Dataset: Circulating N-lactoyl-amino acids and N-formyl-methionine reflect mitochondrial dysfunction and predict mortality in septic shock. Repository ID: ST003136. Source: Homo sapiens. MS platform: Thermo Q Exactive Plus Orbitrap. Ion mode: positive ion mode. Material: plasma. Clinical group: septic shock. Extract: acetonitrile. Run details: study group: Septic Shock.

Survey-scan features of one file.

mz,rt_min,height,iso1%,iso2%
115.050,1.41,5.0e5,-,-
120.056,1.41,4.3e5,-,-
151.110,1.41,4.0e5,-,-
97.076,1.41,3.8e5,-,-
125.071,1.41,2.5e5,-,-
97.040,1.41,2.5e5,-,-
111.055,1.41,1.2e5,-,-
127.086,1.41,1.1e5,-,-
115.075,1.43,2.9e5,-,-
72.044,1.43,1.5e5,-,-
74.096,1.45,6.1e5,-,-
130.086,1.45,4.6e5,-,-
93.070,1.45,4.0e5,-,-
155.106,1.45,2.7e5,-,-
128.107,1.45,1.8e5,-,-
136.075,1.45,1.4e5,-,-
171.149,1.46,3.2e5,-,-
262.038,1.46,1.6e5,-,-
118.123,1.46,1.5e5,-,-
804.553,1.48,8.3e5,50,-
149.117,1.48,7.3e5,-,-
463.142,1.48,7.1e5,-,-
790.573,1.48,6.4e5,-,-
820.584,1.48,6.0e5,41,30
92.843,1.48,4.3e5,-,-
850.667,1.48,3.0e5,53,-
846.637,1.48,2.7e5,-,-
876.682,1.48,2.5e5,-,-
830.567,1.48,2.1e5,-,-
874.666,1.48,1.7e5,-,-
92.731,1.50,9.1e5,-,-
89.952,1.50,8.0e5,-,-
871.348,1.50,7.2e5,-,-
86.726,1.50,6.3e5,-,-
106.294,1.50,5.2e5,-,-
873.345,1.50,4.8e5,-,-
465.140,1.50,3.4e5,-,-
848.652,1.50,3.3e5,63,-
90.287,1.50,3.3e5,-,-
88.287,1.50,3.2e5,-,-
